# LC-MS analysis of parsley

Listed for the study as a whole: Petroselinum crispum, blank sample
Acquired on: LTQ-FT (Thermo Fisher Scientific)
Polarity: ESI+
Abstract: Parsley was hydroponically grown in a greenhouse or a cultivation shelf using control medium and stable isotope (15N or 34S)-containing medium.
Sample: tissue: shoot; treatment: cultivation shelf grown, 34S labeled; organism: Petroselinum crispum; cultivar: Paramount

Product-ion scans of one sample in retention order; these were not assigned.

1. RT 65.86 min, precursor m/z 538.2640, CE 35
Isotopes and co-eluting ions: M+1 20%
269.176, 22
356.390, 104
374.309, 1000
392.297, 39
520.351, 26

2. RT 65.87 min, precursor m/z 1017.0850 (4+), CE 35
721.421, 337
737.038, 143
765.638, 399
778.324, 181
786.987, 152
815.897, 354
822.507, 113
841.894, 183
855.279, 138
870.992, 231
878.827, 497
879.811, 117
914.380, 779
915.324, 127
957.721, 174
970.933, 820
998.586, 236
999.387, 189
1004.008, 132
1027.498, 139
1063.749, 1000
1064.647, 314
1076.545, 126
1120.371, 301
1155.539, 655
1156.303, 591
1183.797, 230
1198.354, 196
1219.140, 166
1247.964, 406
1268.622, 257
1269.344, 222
1297.716, 138
1306.446, 128
1348.350, 111
1372.651, 161

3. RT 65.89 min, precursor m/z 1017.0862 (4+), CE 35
427.331, 170
490.136, 182
529.696, 499
547.551, 95
707.114, 132
733.780, 251
773.549, 144
794.954, 350
824.848, 170
837.349, 170
851.549, 108
854.289, 933
855.244, 157
868.902, 108
892.802, 107
942.251, 95
988.401, 380
998.353, 1000
1009.125, 194
1101.063, 194
1404.945, 132
1417.945, 120
1425.887, 289
1538.979, 195

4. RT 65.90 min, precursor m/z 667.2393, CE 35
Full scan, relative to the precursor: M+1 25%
199.195, 108
224.886, 99
249.074, 118
287.166, 164
295.106, 90
305.187, 136
321.373, 188
323.279, 160
337.176, 90
347.331, 81
381.083, 81
384.857, 81
437.141, 108
452.927, 164
455.465, 230
505.130, 1000
509.335, 395
519.390, 178
535.496, 127
592.610, 81
593.218, 124
606.423, 134
630.711, 178
631.434, 304
634.554, 393
635.453, 489
639.372, 233
648.440, 663
649.435, 598
657.791, 80

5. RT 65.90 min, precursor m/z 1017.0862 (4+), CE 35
709.618, 54
726.371, 70
766.208, 74
777.923, 104
780.332, 50
815.510, 155
822.281, 61
851.265, 176
855.444, 188
856.476, 44
878.884, 517
879.850, 132
899.280, 77
914.448, 115
957.891, 129
970.934, 1000
998.119, 180
999.534, 153
1023.383, 47
1063.540, 328
1064.244, 200
1077.176, 100
1126.709, 64
1154.682, 138
1155.763, 629
1156.615, 215
1183.645, 465
1198.294, 87
1213.455, 54
1219.113, 114
1247.462, 348
1268.545, 179
1269.195, 214
1372.482, 87
1441.657, 44
1442.497, 46

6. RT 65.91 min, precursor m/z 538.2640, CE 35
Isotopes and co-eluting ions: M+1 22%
356.339, 80
374.280, 1000
392.306, 50
519.968, 59

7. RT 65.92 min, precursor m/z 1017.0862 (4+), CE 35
294.142, 127
299.049, 94
308.155, 212
341.038, 84
470.179, 127
493.366, 105
529.318, 72
609.494, 203
663.645, 214
671.395, 130
707.701, 116
766.771, 84
836.605, 73
845.575, 173
851.731, 214
854.359, 846
855.018, 82
866.580, 115
874.152, 95
887.349, 147
896.984, 94
910.643, 127
979.906, 127
995.965, 524
998.453, 1000
999.714, 138
1000.930, 171
1251.625, 148
1398.782, 62
1539.045, 181
1669.351, 135

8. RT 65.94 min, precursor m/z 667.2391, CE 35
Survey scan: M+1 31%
212.101, 54
287.303, 86
291.262, 86
372.110, 47
389.085, 43
393.243, 32
396.983, 39
422.073, 28
426.437, 43
436.871, 79
448.381, 39
449.444, 51
455.178, 104
469.557, 64
477.102, 47
494.381, 65
503.605, 78
505.273, 1000
513.414, 73
517.227, 40
525.581, 51
541.099, 75
549.074, 79
553.859, 60
568.855, 47
584.393, 29
594.995, 36
606.471, 29
608.609, 43
622.797, 43
634.619, 32
635.326, 43
648.636, 490
649.646, 245
657.595, 47

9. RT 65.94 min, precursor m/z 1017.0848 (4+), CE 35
738.130, 81
765.732, 121
841.953, 74
850.841, 146
855.531, 172
878.924, 826
879.666, 268
899.568, 72
914.309, 137
950.915, 103
957.552, 295
971.001, 1000
971.976, 88
998.636, 165
1000.607, 222
1063.453, 339
1064.057, 311
1064.705, 92
1076.527, 113
1077.350, 236
1119.955, 67
1120.672, 429
1126.287, 79
1155.147, 582
1156.006, 973
1183.604, 367
1184.575, 63
1192.547, 141
1198.514, 108
1211.906, 106
1212.638, 70
1247.980, 391
1267.739, 104
1269.206, 219
1346.470, 77
1530.126, 77

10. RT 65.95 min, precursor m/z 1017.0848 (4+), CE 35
308.198, 335
367.443, 155
376.451, 198
461.863, 169
479.444, 111
529.334, 98
640.734, 198
643.527, 212
707.584, 746
747.088, 169
768.264, 140
804.149, 154
836.380, 552
854.307, 886
855.423, 324
869.530, 198
881.982, 112
887.311, 525
927.320, 97
998.540, 1000

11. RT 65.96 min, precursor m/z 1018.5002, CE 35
309.177, 53
310.174, 391
472.248, 41
516.253, 43
529.395, 97
691.838, 46
709.574, 116
727.323, 308
737.423, 84
765.529, 80
766.393, 86
769.304, 82
778.498, 133
802.526, 56
807.236, 50
820.625, 121
827.559, 61
838.399, 377
851.176, 197
855.871, 201
856.516, 1000
871.569, 47
878.902, 405
880.097, 160
889.306, 352
914.239, 87
914.944, 45
916.438, 69
943.396, 192
957.780, 142
958.705, 57
970.983, 273
971.830, 274
998.406, 142
999.396, 95
1000.483, 556

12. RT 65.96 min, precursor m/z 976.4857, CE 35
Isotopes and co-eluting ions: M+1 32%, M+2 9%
666.852, 47
667.558, 301
685.424, 331
739.522, 48
796.387, 123
813.804, 146
814.455, 1000
829.435, 56
847.476, 163
901.499, 54

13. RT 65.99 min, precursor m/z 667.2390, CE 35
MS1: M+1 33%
265.291, 54
287.227, 141
291.053, 43
321.394, 40
323.360, 156
329.385, 62
335.270, 32
377.356, 43
437.487, 40
453.385, 65
454.731, 79
463.266, 40
504.521, 299
505.211, 1000
510.371, 40
517.030, 62
517.853, 36
531.292, 60
535.243, 162
537.800, 69
546.899, 77
557.352, 36
560.600, 43
577.303, 58
591.526, 47
601.193, 43
607.557, 40
621.063, 133
630.358, 79
632.694, 84
635.137, 36
639.927, 40
648.582, 270
649.340, 372
657.674, 54

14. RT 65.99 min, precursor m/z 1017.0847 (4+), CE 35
285.506, 155
308.033, 606
336.541, 143
467.397, 98
511.307, 98
655.992, 176
689.743, 189
725.676, 167
751.296, 144
792.185, 144
800.470, 87
818.642, 167
836.887, 167
854.209, 1000
885.328, 110
887.333, 896
936.565, 144
957.243, 110
972.104, 155
998.269, 675
999.539, 243
1000.147, 131
1002.233, 98
1123.956, 314
1158.209, 257

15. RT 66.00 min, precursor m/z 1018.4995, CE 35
310.168, 429
454.380, 43
461.317, 47
472.343, 35
511.394, 45
529.569, 37
640.559, 45
709.617, 53
722.100, 41
727.468, 244
765.952, 108
766.742, 43
778.271, 61
820.749, 78
822.172, 47
838.493, 310
851.902, 44
853.155, 68
855.786, 243
856.536, 1000
871.183, 45
878.973, 363
879.735, 76
880.340, 127
881.090, 56
889.331, 185
914.316, 75
915.051, 46
915.717, 64
943.475, 65
957.753, 50
959.002, 76
971.271, 409
972.198, 51
982.711, 95
1000.341, 427

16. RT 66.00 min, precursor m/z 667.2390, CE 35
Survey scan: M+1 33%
285.135, 179
300.816, 198
397.242, 173
456.374, 235
479.262, 135
505.365, 678
506.276, 565
518.131, 134
577.022, 84
585.457, 141
615.152, 368
618.411, 123
622.114, 369
625.363, 197
638.212, 184
647.403, 172
650.317, 1000

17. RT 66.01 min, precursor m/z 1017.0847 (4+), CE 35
310.130, 292
727.232, 129
765.738, 352
778.577, 202
837.562, 101
851.171, 225
855.694, 219
856.373, 1000
878.873, 579
879.750, 292
957.669, 249
970.558, 343
971.185, 576
971.790, 109
998.157, 114
999.119, 130
1000.160, 282
1063.747, 574
1064.509, 537
1077.857, 148
1120.696, 201
1121.340, 150
1147.294, 137
1155.014, 193
1155.854, 438
1156.603, 359
1183.425, 334
1184.466, 174
1198.828, 258
1213.274, 98
1219.362, 124
1226.549, 96
1247.816, 409
1248.813, 145
1268.941, 354
1297.902, 228

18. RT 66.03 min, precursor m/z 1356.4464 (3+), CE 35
570.509, 70
1154.849, 82
1183.280, 96
1183.931, 62
1186.315, 29
1189.778, 43
1192.388, 56
1198.362, 1000
1218.738, 50
1219.396, 46
1226.094, 40
1231.951, 209
1247.262, 269
1247.917, 237
1263.825, 29
1297.289, 31
1303.973, 144
1332.406, 28
1337.683, 27
1338.541, 59
1404.233, 191
1460.535, 114
1534.101, 59
1554.733, 42
1572.764, 32
1590.894, 49
1591.619, 54
1647.946, 104
1648.635, 195
1700.961, 28
1704.823, 31
1748.700, 32
1788.383, 45
1796.548, 388
1797.251, 934
1847.634, 70

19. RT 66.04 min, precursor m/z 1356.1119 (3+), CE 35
570.550, 100
1154.773, 68
1183.241, 88
1192.341, 100
1198.207, 979
1218.838, 155
1225.903, 55
1231.813, 375
1247.409, 589
1257.548, 34
1269.693, 93
1297.223, 108
1302.983, 32
1303.716, 173
1304.485, 37
1337.632, 35
1338.494, 44
1403.914, 163
1460.365, 141
1461.032, 60
1504.502, 38
1530.148, 30
1533.991, 43
1536.693, 39
1554.734, 60
1572.710, 51
1591.260, 99
1629.778, 36
1647.956, 250
1648.610, 62
1704.643, 43
1788.090, 74
1796.500, 1000
1797.269, 711
1847.090, 107
1847.807, 53

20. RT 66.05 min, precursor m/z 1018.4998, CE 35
310.196, 380
461.108, 40
474.390, 60
529.472, 107
709.398, 158
727.311, 152
738.355, 45
765.708, 91
766.398, 101
778.378, 55
787.618, 51
802.278, 39
820.426, 53
822.203, 61
837.795, 43
838.485, 157
844.052, 32
850.849, 50
851.525, 77
856.403, 1000
879.051, 315
880.018, 146
881.255, 40
889.339, 221
899.666, 33
908.571, 38
914.974, 97
943.387, 36
970.913, 227
971.526, 319
972.139, 38
982.565, 47
998.739, 96
999.515, 77
1000.483, 370
1001.378, 34

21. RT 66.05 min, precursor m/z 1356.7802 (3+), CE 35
570.575, 55
1154.950, 64
1183.238, 39
1183.905, 86
1192.497, 35
1198.478, 882
1218.782, 54
1219.450, 81
1232.187, 249
1247.263, 196
1247.962, 335
1297.268, 41
1303.231, 42
1304.083, 131
1304.975, 31
1337.932, 43
1338.689, 63
1404.045, 113
1404.769, 70
1460.516, 68
1461.296, 77
1534.356, 70
1536.801, 28
1554.792, 49
1572.795, 34
1591.143, 57
1592.018, 47
1648.333, 167
1649.158, 57
1704.495, 28
1748.820, 41
1788.717, 28
1796.529, 304
1797.376, 1000
1847.361, 70
1848.147, 56

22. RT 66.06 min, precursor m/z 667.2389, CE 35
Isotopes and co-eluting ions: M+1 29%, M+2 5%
251.041, 81
276.142, 100
285.224, 121
288.113, 91
301.143, 138
322.234, 138
373.390, 266
376.370, 91
389.260, 81
455.760, 110
470.332, 91
488.268, 81
501.240, 100
506.112, 909
535.985, 101
581.485, 101
613.878, 228
615.282, 134
621.404, 129
631.453, 315
636.433, 313
649.310, 438
649.946, 216
650.573, 1000

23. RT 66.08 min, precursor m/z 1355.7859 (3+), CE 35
570.476, 68
1146.645, 38
1154.881, 65
1155.841, 29
1183.651, 106
1192.364, 68
1198.361, 990
1218.785, 65
1219.420, 71
1225.967, 39
1232.112, 248
1247.170, 177
1247.826, 392
1259.471, 24
1263.802, 42
1269.615, 61
1297.363, 56
1303.565, 111
1304.320, 87
1337.952, 56
1338.837, 25
1404.091, 184
1460.628, 176
1534.194, 69
1538.241, 29
1554.830, 39
1590.733, 39
1591.429, 77
1648.357, 307
1705.229, 39
1748.340, 47
1788.428, 49
1796.551, 435
1797.212, 1000
1798.433, 24
1847.354, 108

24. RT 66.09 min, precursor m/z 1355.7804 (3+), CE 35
570.510, 82
1155.106, 82
1183.447, 135
1192.732, 90
1198.502, 949
1219.002, 138
1219.846, 26
1231.899, 220
1232.531, 110
1247.573, 462
1248.466, 117
1269.698, 36
1303.757, 80
1304.488, 81
1338.316, 75
1404.132, 167
1405.037, 35
1460.696, 132
1461.584, 40
1534.010, 32
1534.678, 68
1554.761, 33
1555.833, 26
1572.925, 32
1591.064, 36
1591.664, 63
1648.297, 190
1648.951, 107
1704.739, 52
1748.381, 52
1788.659, 39
1796.316, 106
1796.990, 1000
1797.771, 488
1847.380, 79
1848.199, 46

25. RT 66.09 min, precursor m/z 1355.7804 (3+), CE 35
570.508, 55
1154.611, 35
1183.137, 60
1183.786, 28
1192.327, 50
1198.182, 869
1199.289, 26
1219.044, 150
1231.894, 207
1247.459, 471
1263.482, 38
1269.707, 59
1288.855, 24
1297.471, 53
1302.995, 31
1303.848, 96
1338.188, 69
1404.000, 135
1460.388, 64
1461.169, 40
1534.091, 76
1536.914, 23
1537.895, 32
1554.779, 33
1572.875, 39
1591.219, 61
1629.822, 25
1648.114, 265
1704.698, 81
1748.434, 94
1787.969, 91
1796.771, 1000
1847.034, 69
1847.760, 33

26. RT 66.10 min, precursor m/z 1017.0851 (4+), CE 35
310.177, 147
691.200, 123
727.480, 113
765.791, 258
778.173, 316
851.214, 268
856.171, 625
878.870, 562
879.842, 354
889.516, 164
914.569, 561
943.459, 92
957.630, 133
971.084, 1000
971.968, 251
984.103, 92
999.039, 204
1000.400, 285
1028.140, 102
1054.858, 146
1064.022, 881
1064.723, 140
1120.523, 817
1121.285, 178
1155.344, 465
1156.345, 846
1183.490, 206
1184.521, 116
1198.871, 111
1213.087, 116
1231.934, 92
1247.687, 215
1248.413, 279
1269.013, 271
1269.797, 287
1297.484, 92

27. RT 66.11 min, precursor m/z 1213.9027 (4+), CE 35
411.320, 67
711.878, 35
894.736, 24
904.531, 49
967.188, 36
1050.627, 27
1054.829, 27
1067.411, 27
1111.766, 110
1126.754, 22
1128.898, 29
1162.288, 51
1163.069, 47
1169.541, 51
1195.811, 37
1218.429, 88
1237.876, 24
1255.842, 50
1257.272, 64
1261.339, 82
1263.339, 45
1267.110, 433
1330.674, 23
1361.583, 94
1392.810, 27
1399.374, 139
1432.831, 393
1468.864, 39
1469.624, 110
1470.367, 49
1476.066, 239
1482.040, 1000
1483.143, 38
1531.612, 26
1585.248, 39
1792.147, 27

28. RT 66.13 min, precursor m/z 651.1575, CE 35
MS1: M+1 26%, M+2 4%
271.084, 1000
403.280, 21
433.161, 61
475.136, 31
519.151, 685
565.198, 52

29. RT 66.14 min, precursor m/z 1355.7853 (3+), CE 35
570.583, 63
1033.527, 24
1154.639, 30
1155.408, 34
1183.422, 106
1192.413, 47
1198.344, 593
1199.507, 32
1218.725, 51
1219.333, 35
1225.991, 23
1231.974, 181
1247.544, 390
1248.402, 39
1269.792, 38
1297.539, 25
1303.873, 152
1338.199, 59
1404.097, 105
1460.603, 103
1534.121, 53
1537.800, 21
1554.816, 35
1572.853, 23
1591.284, 57
1648.210, 191
1649.125, 27
1705.050, 41
1748.291, 56
1788.224, 46
1796.332, 91
1797.064, 1000
1847.468, 113

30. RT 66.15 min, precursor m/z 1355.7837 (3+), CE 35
570.493, 87
1033.684, 34
1154.826, 44
1183.250, 108
1192.398, 46
1198.177, 671
1199.088, 35
1218.798, 73
1231.867, 145
1247.470, 429
1288.626, 22
1297.364, 40
1303.751, 108
1338.326, 21
1403.799, 82
1404.446, 52
1460.485, 102
1461.242, 31
1534.165, 86
1537.811, 21
1554.853, 30
1591.038, 92
1648.345, 206
1704.453, 31
1787.915, 30
1796.173, 47
1796.805, 1000
1798.161, 48
1847.004, 72
1847.677, 37

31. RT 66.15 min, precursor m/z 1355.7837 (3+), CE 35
570.550, 68
1146.550, 28
1155.049, 57
1183.483, 118
1184.330, 27
1189.702, 31
1192.740, 62
1198.522, 975
1219.090, 108
1219.833, 28
1232.141, 350
1247.577, 490
1248.446, 92
1269.741, 49
1297.618, 83
1303.699, 104
1304.466, 98
1338.114, 68
1338.897, 33
1404.451, 231
1460.696, 107
1461.421, 46
1534.309, 104
1535.162, 30
1554.805, 30
1555.914, 25
1573.068, 30
1591.491, 97
1648.617, 255
1704.740, 58
1748.548, 77
1788.963, 31
1796.927, 1000
1797.682, 477
1847.576, 99
1848.356, 24

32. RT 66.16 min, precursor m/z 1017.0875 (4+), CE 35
310.079, 232
456.418, 82
721.750, 129
765.429, 302
766.321, 365
778.258, 265
837.300, 78
842.337, 83
851.261, 428
856.386, 407
878.807, 1000
879.674, 365
880.521, 78
914.313, 76
915.104, 143
943.453, 96
954.051, 80
957.750, 86
971.016, 905
971.763, 413
1063.572, 499
1064.393, 750
1082.844, 83
1099.667, 117
1120.709, 213
1146.831, 124
1154.936, 342
1155.689, 638
1156.337, 950
1183.708, 302
1184.452, 275
1212.771, 80
1247.478, 340
1248.330, 286
1268.996, 384
1269.707, 342

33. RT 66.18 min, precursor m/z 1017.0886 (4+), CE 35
459.448, 310
667.832, 374
671.301, 276
736.977, 373
785.977, 391
791.975, 406
851.012, 408
855.625, 873
879.014, 457
887.518, 374
888.681, 456
902.224, 405
914.063, 620
930.667, 277
956.613, 278
978.651, 316
981.539, 970
999.625, 822
1001.157, 341
1027.224, 341
1063.445, 553
1076.830, 277
1116.710, 361
1120.229, 438
1155.627, 872
1231.699, 277
1247.170, 1000
1268.724, 775
1285.214, 394
1297.813, 466
1298.880, 213

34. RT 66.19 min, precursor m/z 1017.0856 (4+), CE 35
308.202, 90
530.548, 61
705.453, 72
708.682, 77
730.349, 114
765.795, 88
778.065, 105
837.122, 61
841.857, 64
851.141, 358
855.322, 206
878.640, 160
879.346, 129
914.261, 342
957.571, 129
970.875, 628
973.293, 67
998.001, 76
999.579, 73
1063.984, 281
1076.952, 77
1120.164, 94
1120.935, 64
1126.843, 112
1154.928, 300
1155.796, 1000
1183.880, 131
1198.670, 87
1212.584, 98
1226.292, 63
1227.884, 69
1231.755, 76
1247.694, 419
1268.930, 120
1297.208, 77
1328.801, 68

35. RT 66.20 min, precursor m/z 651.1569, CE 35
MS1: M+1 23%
271.079, 1000
403.221, 27
433.097, 38
475.243, 29
519.148, 675
565.137, 69
633.269, 21

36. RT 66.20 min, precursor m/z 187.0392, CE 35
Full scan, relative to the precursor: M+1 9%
114.991, 247
130.985, 128
142.948, 1000
158.023, 33
159.034, 140

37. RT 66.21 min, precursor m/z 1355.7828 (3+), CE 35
570.488, 63
1155.531, 55
1183.639, 116
1184.559, 38
1192.913, 100
1198.006, 71
1198.715, 1000
1219.221, 117
1219.999, 33
1232.363, 308
1247.208, 142
1247.814, 312
1248.547, 171
1297.632, 60
1303.644, 99
1304.397, 61
1305.078, 48
1338.398, 94
1404.204, 95
1405.083, 88
1460.896, 120
1461.769, 60
1534.433, 63
1535.145, 33
1555.800, 38
1591.283, 54
1592.027, 48
1648.455, 202
1649.308, 136
1704.849, 31
1748.770, 58
1788.732, 36
1797.036, 923
1797.885, 704
1847.449, 62
1848.341, 95

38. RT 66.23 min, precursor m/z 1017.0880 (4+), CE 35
340.033, 257
407.267, 156
530.607, 270
705.263, 249
706.142, 277
726.711, 256
762.584, 196
765.444, 350
769.488, 221
820.813, 236
822.242, 356
850.632, 672
854.046, 276
855.318, 157
878.758, 734
887.116, 196
908.245, 277
955.189, 337
970.748, 1000
973.033, 257
999.441, 471
1063.689, 733
1154.883, 695
1198.648, 238
1209.346, 439
1212.175, 196
1216.287, 216
1247.492, 513
1260.613, 390
1263.117, 277
1270.716, 155
1284.916, 257
1394.293, 683

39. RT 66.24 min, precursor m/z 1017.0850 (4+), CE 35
529.496, 338
750.470, 1000
835.837, 392
836.648, 782
855.228, 571
896.197, 394
950.452, 424
996.968, 424
998.898, 932
1000.272, 548
1030.848, 517
1827.309, 364

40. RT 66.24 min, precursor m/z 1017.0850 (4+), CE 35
777.983, 421
822.367, 293
842.542, 132
851.258, 176
855.420, 293
875.857, 132
878.698, 904
879.514, 479
880.248, 188
887.243, 153
903.402, 160
908.582, 157
914.219, 227
914.983, 402
970.979, 510
971.756, 144
972.504, 327
998.066, 226
1000.321, 146
1001.391, 132
1027.953, 256
1063.724, 1000
1111.675, 186
1120.463, 902
1154.803, 531
1156.023, 991
1166.303, 136
1183.788, 347
1211.092, 182
1222.128, 206
1247.433, 545
1248.403, 134
1260.182, 228
1269.068, 607
1406.818, 133
1574.145, 163
